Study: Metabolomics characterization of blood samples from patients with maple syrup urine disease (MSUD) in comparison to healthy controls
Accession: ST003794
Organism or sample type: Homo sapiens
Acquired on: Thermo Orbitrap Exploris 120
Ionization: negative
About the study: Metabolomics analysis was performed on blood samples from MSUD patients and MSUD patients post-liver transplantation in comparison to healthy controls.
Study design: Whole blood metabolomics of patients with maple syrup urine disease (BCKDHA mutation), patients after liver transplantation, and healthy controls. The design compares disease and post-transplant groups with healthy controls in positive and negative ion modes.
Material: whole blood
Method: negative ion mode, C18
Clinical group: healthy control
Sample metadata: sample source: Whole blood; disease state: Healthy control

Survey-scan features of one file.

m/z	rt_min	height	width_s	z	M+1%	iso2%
333.0941	0.55	3.0e5	1	-	-	-
281.0361	0.55	2.0e5	1	-	-	-
295.0670	0.55	1.8e5	3	-	-	-
312.0760	0.55	1.7e5	2	-	-	-
181.0506	0.55	1.6e5	4	-	-	-
176.0274	0.55	1.4e5	2	-	-	-
200.0330	0.55	1.3e5	2	-	-	-
132.0125	0.55	1.3e5	1	-	-	-
192.0013	0.55	1.2e5	2	-	-	-
183.0523	0.55	1.2e5	3	-	-	-
174.0020	0.55	1.2e5	4	-	-	-
264.0281	0.55	1.2e5	1	-	-	-
146.0823	0.55	1.2e5	2	-	-	-
168.8577	0.55	1.1e5	6	-	-	-
145.0142	0.55	8.6e4	1	-	-	-
142.9986	0.56	4.4e5	4	-	-	-
253.9992	0.56	3.4e5	2	-	-	-
262.0697	0.56	3.4e5	2	-	-	-
181.0697	0.56	3.2e5	2	-	-	-
210.9829	0.56	3.1e5	2	-	-	-
349.0043	0.56	2.9e5	6	-	-	-
184.0592	0.56	2.6e5	2	-	-	-
137.0357	0.56	2.5e5	3	-	-	-
238.0253	0.56	2.4e5	1	-	-	-
424.9426	0.56	1.7e5	3	-	-	-
459.8895	0.56	1.5e5	5	-	-	-
376.9447	0.56	1.4e5	6	-	-	-
127.0513	0.56	1.3e5	4	-	-	-
218.0224	0.56	1.2e5	2	-	-	-
239.9974	0.56	1.1e5	3	-	-	-
483.9339	0.56	1.0e5	4	-	-	-
486.8335	0.56	9.6e4	4	-	-	-
328.8747	0.56	8.8e4	5	-	-	-
650.1036	0.56	8.2e4	1	-	-	-
300.0257	0.56	8.2e4	2	-	-	-
124.0074	0.56	6.8e5	6	-	-	-
118.9308	0.56	5.6e5	5	-	-	-
96.9221	0.56	3.9e5	5	-	-	-
154.9283	0.56	2.6e5	4	-	-	-
263.0408	0.56	2.2e5	4	-	-	-
408.9672	0.56	2.2e5	3	-	-	-
196.0544	0.56	2.1e5	5	-	-	-
272.9082	0.56	2.0e5	4	-	-	-
448.9891	0.56	2.0e5	3	-	-	-
156.9952	0.56	1.7e5	6	-	-	-
184.8315	0.56	1.3e5	3	-	-	-
200.0540	0.56	1.2e5	3	-	-	-
440.9189	0.56	1.1e5	2	-	-	-
148.9801	0.56	1.1e5	1	-	-	-
181.0603	0.56	9.8e4	4	-	-	-
98.9391	0.56	9.8e4	4	-	-	-
156.9253	0.56	9.7e4	5	-	-	-
410.9648	0.56	9.3e4	2	-	-	-
328.1073	0.56	6.7e5	2	1	22	-
418.9742	0.56	6.4e5	5	-	-	-
366.9861	0.56	6.3e5	4	1	15	16
296.9526	0.56	4.4e5	5	-	-	-
434.9480	0.56	4.4e5	5	-	-	-
148.0438	0.56	4.4e5	3	-	-	-
314.9239	0.56	3.0e5	4	-	-	-
146.9831	0.56	2.5e5	4	-	-	-
311.1461	0.56	2.3e5	2	-	-	-
271.1034	0.56	2.3e5	3	-	-	-
372.8823	0.56	2.1e5	4	-	-	-
325.1618	0.56	2.1e5	3	-	-	-
290.8793	0.56	2.1e5	4	-	-	-
353.0063	0.56	2.0e5	3	-	-	-
215.0398	0.56	1.9e5	7	-	-	-
396.9269	0.56	1.8e5	4	-	-	-
230.0468	0.56	1.6e5	2	-	-	-
264.8377	0.56	1.5e5	4	-	-	-
302.7461	0.56	1.3e5	4	-	-	-
354.9429	0.56	1.2e5	5	-	-	-
470.8593	0.56	1.2e5	5	-	-	-
242.7903	0.56	1.2e5	4	-	-	-
159.9923	0.56	1.2e5	5	-	-	-
314.7257	0.56	1.2e5	4	-	-	-
314.8850	0.56	1.1e5	4	-	-	-
284.7749	0.56	1.1e5	4	-	-	-
186.0384	0.56	1.0e5	6	-	-	-
177.0227	0.56	9.9e4	4	-	-	-
332.6971	0.56	9.7e4	4	-	-	-
256.7671	0.56	9.6e4	4	-	-	-
206.0023	0.56	9.2e4	4	-	-	-
256.9342	0.56	7.5e4	2	-	-	-
308.8194	0.56	7.2e4	3	-	-	-
206.0104	0.56	6.8e4	2	-	-	-
165.0404	0.57	6.5e5	5	-	-	-
117.0557	0.57	6.2e5	4	-	-	-
312.9266	0.57	5.2e5	5	-	-	-
302.9079	0.57	5.0e5	4	-	-	-
297.1192	0.57	4.8e5	2	-	-	-
325.1254	0.57	4.6e5	3	1	18	-
306.9815	0.57	4.3e5	4	-	-	-
394.9295	0.57	4.0e5	4	-	-	-
201.0380	0.57	3.8e5	3	-	-	-
284.0988	0.57	3.3e5	4	-	-	-
388.8565	0.57	2.7e5	2	-	-	-
288.8822	0.57	2.5e5	4	-	-	-
268.1038	0.57	2.5e5	2	-	-	-
370.8848	0.57	2.5e5	4	-	-	-
351.0129	0.57	2.5e5	3	-	-	-
280.9787	0.57	2.2e5	4	-	-	-
276.0773	0.57	2.2e5	5	-	-	-
412.9010	0.57	2.0e5	4	-	-	-
168.9908	0.57	1.9e5	6	-	-	-
426.8775	0.57	1.8e5	4	-	-	-
500.9773	0.57	1.8e5	4	-	-	-
215.0383	0.57	1.7e5	4	-	-	-
348.8377	0.57	1.7e5	4	-	-	-
364.8118	0.57	1.6e5	4	-	-	-
396.8878	0.57	1.5e5	2	-	-	-
492.9066	0.57	1.5e5	4	-	-	-
219.0340	0.57	1.5e5	4	-	-	-
380.9139	0.57	1.5e5	4	-	-	-
362.8145	0.57	1.5e5	3	-	-	-
346.8405	0.57	1.4e5	3	-	-	-
388.9844	0.57	1.4e5	4	-	-	-
306.8534	0.57	1.4e5	4	-	-	-
476.9327	0.57	1.4e5	4	-	-	-
316.0596	0.57	1.4e5	2	-	-	-
468.8622	0.57	1.4e5	4	-	-	-
484.8360	0.57	1.3e5	3	-	-	-
354.9110	0.57	1.3e5	4	-	-	-
380.9529	0.57	1.3e5	4	-	-	-
227.1013	0.57	1.2e5	2	-	-	-
387.0262	0.57	1.2e5	5	-	-	-
162.9570	0.57	1.2e5	5	-	-	-
340.7672	0.57	1.2e5	3	-	-	-
340.8637	0.57	1.2e5	3	-	-	-
402.8330	0.57	1.1e5	3	-	-	-
240.7932	0.57	1.1e5	2	-	-	-
436.9460	0.57	1.1e5	4	-	-	-
176.0096	0.57	1.1e5	3	-	-	-
404.8303	0.57	1.1e5	3	-	-	-
298.7518	0.57	1.1e5	4	-	-	-
360.8662	0.57	1.1e5	3	-	-	-
356.9084	0.57	1.0e5	5	-	-	-
510.8784	0.57	1.0e5	3	-	-	-
332.8639	0.57	9.9e4	4	-	-	-
532.9251	0.57	9.7e4	4	-	-	-
282.8088	0.57	9.6e4	4	-	-	-
348.9983	0.57	9.4e4	3	-	-	-
374.8408	0.57	9.0e4	2	-	-	-
274.8665	0.57	8.8e4	2	-	-	-
280.8116	0.57	8.7e4	3	-	-	-
128.9497	0.57	8.5e4	4	-	-	-
181.9660	0.57	8.3e4	6	-	-	-
462.7889	0.57	7.7e4	2	-	-	-
298.1144	0.57	6.3e5	4	1	16	-
104.0353	0.57	5.4e5	5	-	-	-
171.0275	0.57	5.0e5	4	-	-	-
209.0043	0.57	3.9e5	5	-	-	-
338.9887	0.57	3.4e5	4	-	-	-
170.9022	0.57	2.7e5	4	-	-	-
291.0075	0.57	2.3e5	4	-	-	-
135.0299	0.57	2.2e5	6	-	-	-
298.9498	0.57	1.9e5	4	-	-	-
378.9555	0.57	1.9e5	5	-	-	-
330.8980	0.57	1.9e5	4	-	-	-
300.7490	0.57	1.8e5	4	-	-	-
230.9234	0.57	1.7e5	4	-	-	-
229.0578	0.57	1.7e5	1	-	-	-
187.0419	0.57	1.6e5	5	-	-	-
464.9634	0.57	1.6e5	3	-	-	-
324.8899	0.57	1.6e5	4	-	-	-
282.9370	0.57	1.5e5	4	-	-	-
255.0722	0.57	1.3e5	3	-	-	-
270.9160	0.57	1.2e5	5	-	-	-
258.7643	0.57	1.1e5	4	-	-	-
428.8749	0.57	1.1e5	3	-	-	-
314.9056	0.57	1.0e5	4	-	-	-
187.0378	0.57	9.9e4	4	-	-	-
290.8612	0.57	9.3e4	4	-	-	-
156.0279	0.57	8.5e4	6	-	-	-
173.9866	0.58	3.0e5	5	-	-	-
112.8961	0.58	2.8e5	5	-	-	-
316.7229	0.58	2.2e5	4	-	-	-
516.9511	0.58	1.5e5	4	-	-	-
334.1258	0.58	1.3e5	3	-	-	-
216.9466	0.58	1.1e5	4	-	-	-
360.9708	0.58	1.1e5	4	-	-	-
450.8961	0.58	1.0e5	4	-	-	-
186.0174	0.58	9.8e4	4	-	-	-
384.9591	0.58	8.4e4	2	-	-	-
277.0737	0.58	7.1e5	4	-	-	-
191.0561	0.58	3.7e5	5	-	-	-
286.9340	0.58	3.3e5	6	-	-	-
78.9590	0.58	2.3e5	4	-	-	-
386.8588	0.58	2.2e5	4	-	-	-
266.8348	0.58	1.6e5	3	-	-	-
304.8560	0.58	1.5e5	5	-	-	-
318.7201	0.58	1.4e5	4	-	-	-
166.8606	0.58	1.3e5	4	-	-	-
508.8806	0.58	1.2e5	4	-	-	-
244.7873	0.58	1.1e5	2	-	-	-
157.0118	0.58	1.1e5	3	-	-	-
442.8259	0.58	9.8e4	3	-	-	-
250.8608	0.58	9.5e4	4	-	-	-
248.8637	0.58	8.1e4	3	-	-	-
